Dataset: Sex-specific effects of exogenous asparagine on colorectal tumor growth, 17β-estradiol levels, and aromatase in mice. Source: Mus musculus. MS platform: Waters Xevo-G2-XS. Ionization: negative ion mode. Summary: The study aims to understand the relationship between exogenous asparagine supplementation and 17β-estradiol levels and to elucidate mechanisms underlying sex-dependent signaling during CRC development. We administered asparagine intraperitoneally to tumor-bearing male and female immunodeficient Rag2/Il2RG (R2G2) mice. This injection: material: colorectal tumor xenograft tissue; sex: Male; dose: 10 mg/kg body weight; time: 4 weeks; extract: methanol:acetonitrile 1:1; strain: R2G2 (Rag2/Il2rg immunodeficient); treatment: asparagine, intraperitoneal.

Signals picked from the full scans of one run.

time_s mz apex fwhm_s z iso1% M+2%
97 304.233 1.6e3 24 - - -
97 285.203 1.6e3 6 - - -
97 344.083 1.5e3 17 - - -
97 525.349 1.3e3 6 - - -
97 277.217 1.3e3 2 - - -
97 287.219 1.2e3 8 - - -
97 138.054 9.2e2 21 - - -
97 714.498 9.1e2 18 - - -
98 125.034 9.5e3 10 - - -
98 447.133 7.7e3 19 1 25 -
98 298.077 2.4e3 11 - - -
98 521.320 2.0e3 4 1 38 -
98 789.512 1.1e3 2 - - -
98 580.346 1.0e3 7 - - -
98 1073.638 9.4e2 4 - - -
98 313.089 2.2e3 15 - - -
98 397.224 1.6e3 51 - - -
98 1072.652 1.1e3 3 - - -
98 225.054 9.6e2 6 - - -
98 584.523 9.2e2 11 - - -
98 165.017 4.4e3 13 - - -
98 203.031 2.5e3 14 - - -
98 779.566 2.3e3 6 - - -
98 429.221 2.1e3 11 - - -
98 474.261 1.7e3 26 - - -
98 798.538 1.7e3 14 - - -
98 288.089 1.6e3 14 - - -
98 255.118 1.3e3 2 - - -
98 830.599 1.2e3 10 - - -
98 692.616 1.2e3 12 - - -
98 364.066 1.2e3 9 - - -
98 727.513 1.2e3 4 - - -
98 841.509 1.1e3 9 - - -
98 311.167 4.3e3 65 1 23 -
98 890.621 1.9e3 4 - - -
98 1018.640 1.2e3 14 - - -
98 287.223 1.2e3 2 - - -
98 76.969 1.1e3 25 - - -
98 716.524 1.1e3 2 - - -
98 595.169 1.0e3 8 - - -
99 277.057 6.7e3 6 1 15 35
99 1014.616 3.1e3 9 - - -
99 860.576 2.1e3 17 1 63 -
99 726.497 2.0e3 12 - - -
99 826.558 1.8e3 2 - - -
99 327.229 1.4e3 5 - - -
99 524.337 1.2e3 9 - - -
99 286.100 1.0e3 5 - - -
99 130.086 9.2e2 15 - - -
99 800.556 3.0e3 20 - - -
99 257.100 3.0e3 16 - - -
99 1016.629 2.2e3 12 - - -
99 193.049 1.4e3 21 - - -
99 229.105 1.1e3 4 - - -
99 159.100 4.4e3 8 - - -
99 151.038 1.2e3 17 - - -
99 811.678 1.2e3 4 - - -
99 441.253 1.1e3 17 - - -
99 1074.649 9.2e2 7 1 93 -
100 476.277 3.3e3 25 - - -
100 892.609 2.9e3 5 1 44 -
100 759.515 2.8e3 44 - - -
100 890.596 2.7e3 5 - - -
100 241.214 2.3e3 9 - - -
100 828.587 2.2e3 4 - - -
100 1069.615 2.1e3 11 - - -
100 578.335 1.9e3 10 - - -
100 197.080 1.9e3 21 - - -
100 701.518 1.9e3 3 - - -
100 521.320 1.8e3 3 - - -
100 849.584 1.4e3 8 - - -
100 793.539 1.0e3 4 - - -
100 484.221 9.8e2 6 - - -
100 356.102 9.3e3 13 - - -
100 253.215 7.5e3 15 1 18 -
100 329.231 7.4e3 14 1 23 -
100 285.096 6.2e3 22 - - -
100 282.251 5.8e3 22 - - -
100 199.169 3.6e3 15 - - -
100 217.045 2.6e3 7 - - -
100 1015.619 2.2e3 12 - - -
100 594.173 1.8e3 9 - - -
100 1044.607 1.7e3 11 - - -
100 713.487 1.6e3 7 - - -
100 285.207 1.5e3 3 - - -
100 271.081 1.5e3 3 - - -
100 305.246 1.3e3 8 - - -
100 818.575 1.3e3 1 - - -
100 715.491 1.2e3 23 - - -
100 1072.633 1.1e3 8 - - -
100 833.613 1.1e3 7 - - -
100 229.108 1.0e3 3 - - -
100 317.121 9.9e2 7 - - -
100 265.143 4.5e3 3 1 19 -
100 148.038 4.3e3 25 - - -
100 990.613 3.7e3 13 1 52 -
100 293.176 2.4e3 21 - - -
100 154.945 2.3e3 18 - - -
100 991.609 1.7e3 4 - - -
100 1046.610 1.4e3 2 1 99 -
